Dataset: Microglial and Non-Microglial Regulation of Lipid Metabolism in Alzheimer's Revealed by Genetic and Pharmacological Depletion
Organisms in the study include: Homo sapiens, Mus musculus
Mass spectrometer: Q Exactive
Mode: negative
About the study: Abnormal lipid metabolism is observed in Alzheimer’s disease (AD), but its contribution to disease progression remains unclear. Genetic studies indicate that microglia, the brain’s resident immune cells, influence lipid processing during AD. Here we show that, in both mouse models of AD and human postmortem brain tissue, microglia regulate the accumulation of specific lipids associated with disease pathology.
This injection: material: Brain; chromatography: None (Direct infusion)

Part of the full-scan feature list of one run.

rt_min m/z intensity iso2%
0.04 808.499 1.6e5 -
0.05 800.495 1.0e5 -
0.05 854.516 8.2e4 -
0.06 842.542 2.1e5 -
0.07 722.449 1.4e6 -
0.07 802.511 7.0e5 -
0.07 778.555 2.8e5 -
0.07 830.518 2.6e5 -
0.07 578.441 1.7e5 -
0.07 776.555 1.4e5 -
0.07 600.491 1.4e5 -
0.07 809.502 1.2e5 -
0.07 627.376 8.8e4 -
0.08 797.561 3.0e5 -
0.08 784.500 1.6e5 -
0.08 848.650 1.0e5 -
0.09 774.480 1.0e5 -
0.10 577.438 4.8e5 -
0.10 628.540 1.5e5 -
0.10 814.548 9.9e4 -
0.10 575.441 1.3e6 -
0.10 524.275 2.3e5 -
0.10 768.562 1.8e5 -
0.10 787.525 1.4e5 -
0.11 837.637 1.2e5 -
0.11 785.504 8.7e4 -
0.16 600.509 1.2e6 31
0.16 586.493 1.2e6 -
0.16 598.493 5.2e5 -
0.16 588.490 3.6e5 -
0.16 758.484 1.3e5 -
0.16 709.034 9.9e4 -
0.17 606.885 9.8e4 -
0.17 629.094 8.7e4 -
0.20 647.042 1.3e5 -
0.20 732.973 1.2e5 -
0.20 681.002 1.1e5 -
0.20 604.947 9.5e4 -
0.20 670.981 8.6e4 -
0.21 651.036 1.2e5 -
0.24 500.959 5.4e5 -
0.25 576.444 4.6e5 -
0.25 786.522 2.6e5 -
0.25 599.497 2.2e5 -
0.25 683.000 1.5e5 -
0.25 798.555 1.5e5 -
0.25 711.031 1.3e5 -
0.25 665.052 1.2e5 -
0.25 631.504 1.1e5 -
0.25 668.984 9.7e4 -
0.26 587.497 4.7e5 -
0.26 682.587 1.7e5 -
0.26 748.523 1.6e5 -
0.26 661.058 1.4e5 -
0.26 684.996 1.3e5 -
0.26 713.028 1.2e5 -
0.26 633.026 9.9e4 -
0.26 679.067 9.1e4 -
0.26 723.049 8.7e4 -
0.28 663.054 1.2e5 -
0.28 759.007 1.0e5 -
0.28 773.023 9.4e4 -
0.29 697.015 1.6e5 -
0.29 649.039 1.5e5 -
0.29 699.012 1.4e5 -
0.29 787.526 1.2e5 -
0.29 730.976 1.2e5 -
0.29 695.018 1.2e5 -
0.29 746.989 1.2e5 -
0.29 744.992 1.1e5 -
0.29 677.070 1.1e5 -
0.29 920.842 1.0e5 -
0.29 716.961 9.8e4 -
0.29 675.073 9.6e4 -
0.29 691.085 8.9e4 -
0.29 987.836 8.3e4 -
0.30 565.435 3.0e5 -
0.30 952.831 1.4e5 -
0.30 635.023 1.3e5 -
0.30 615.078 1.3e5 -
0.30 725.046 1.0e5 -
0.30 727.043 1.0e5 -
0.30 613.080 9.9e4 -
0.30 637.020 9.4e4 -
0.30 739.062 9.4e4 -
0.30 761.004 9.2e4 -
0.64 621.353 7.4e5 -
0.64 557.379 5.6e5 -
0.64 601.406 5.2e5 -
0.64 529.348 4.5e5 -
0.64 573.374 4.3e5 -
0.64 645.432 4.1e5 -
0.64 513.353 3.4e5 -
0.64 617.401 2.9e5 -
0.64 627.281 2.8e5 -
0.64 689.458 2.6e5 -
0.64 591.181 2.3e5 -
0.64 817.577 1.9e5 -
0.64 733.484 1.7e5 -
0.64 661.427 1.6e5 -
0.64 599.525 1.5e5 -
0.64 571.494 1.3e5 -
0.64 650.388 1.1e5 -
0.64 677.249 9.9e4 -
0.64 830.518 1.2e5 -
0.65 863.652 9.8e5 -
0.65 779.559 1.5e5 -
0.66 834.618 2.1e6 -
0.66 844.638 1.6e6 24
0.66 721.518 1.3e6 -
0.66 848.632 4.9e5 -
0.66 864.645 4.9e5 -
0.66 611.093 2.8e5 -
0.66 847.657 2.4e5 -
0.66 807.590 1.4e5 -
0.66 819.627 1.2e5 -
0.66 763.564 1.1e5 -
0.66 832.639 8.9e4 -
0.68 631.504 1.3e5 -
0.74 892.482 1.7e5 -
0.74 833.606 1.0e5 -
0.74 825.498 8.8e4 -
0.75 722.510 8.8e5 -
0.75 798.480 2.9e5 -
0.75 818.623 2.4e5 -
0.75 811.521 1.9e5 -
0.75 764.517 1.7e5 -
0.75 863.608 1.7e5 -
0.75 798.555 1.6e5 -
0.75 764.533 1.6e5 -
0.75 738.503 1.4e5 -
0.75 729.559 1.2e5 -
0.75 683.590 8.9e4 -
0.75 737.485 8.4e4 -
0.75 737.504 8.1e4 -
0.80 500.959 4.0e5 -
0.80 524.275 3.3e5 -
0.80 688.479 2.4e5 -
0.80 787.526 1.5e5 -
0.80 789.521 1.1e5 -
0.80 717.523 1.0e5 -
0.81 619.010 1.0e5 -
0.81 866.652 8.9e4 -
0.88 832.603 2.4e5 -
0.88 826.486 2.2e5 -
0.88 862.631 2.1e5 -
0.88 657.519 1.9e5 -
0.88 854.496 1.6e5 -
0.88 848.492 1.5e5 -
0.88 736.389 1.5e5 -
0.88 853.504 1.5e5 -
0.88 830.542 1.4e5 -
0.88 800.496 1.4e5 -
0.88 904.926 1.4e5 -
0.88 793.595 1.3e5 -
0.88 876.618 1.1e5 -
0.88 851.633 1.1e5 -
0.88 588.500 1.1e5 -
0.88 893.486 9.8e4 -
0.88 818.542 9.5e4 -
0.88 856.957 9.0e4 -
0.88 764.556 8.1e4 -
0.91 780.514 1.8e5 -
0.91 882.526 1.3e5 -
0.91 778.474 1.2e5 -
0.91 781.530 9.1e4 -
0.91 656.966 8.9e4 -
0.96 847.639 2.7e5 -
0.96 850.631 1.5e5 -
0.96 892.641 1.1e5 -
0.96 842.522 1.1e5 -
0.97 968.940 8.5e4 -
0.99 794.542 4.8e6 27
0.99 834.524 4.7e6 15
0.99 678.431 3.7e6 -
0.99 768.527 3.5e6 26
0.99 778.510 3.0e6 -
0.99 720.514 2.7e6 -
0.99 708.433 2.6e6 31
0.99 686.472 2.2e6 -
0.99 888.618 2.2e6 -
0.99 885.544 1.9e6 15
0.99 575.441 1.8e6 31
0.99 693.467 1.7e6 9
0.99 765.564 1.6e6 23
0.99 722.449 1.5e6 -
0.99 822.574 1.4e6 -
0.99 986.833 1.1e6 -
0.99 788.540 1.1e6 -
0.99 860.633 1.1e6 -
0.99 802.511 8.6e5 32
0.99 598.493 7.6e5 31
0.99 816.527 6.7e5 23
0.99 844.558 6.4e5 -
0.99 747.513 5.3e5 -
0.99 588.490 5.3e5 -
0.99 775.543 5.1e5 -
0.99 840.526 5.1e5 -
0.99 806.541 5.1e5 -
0.99 846.653 4.7e5 -
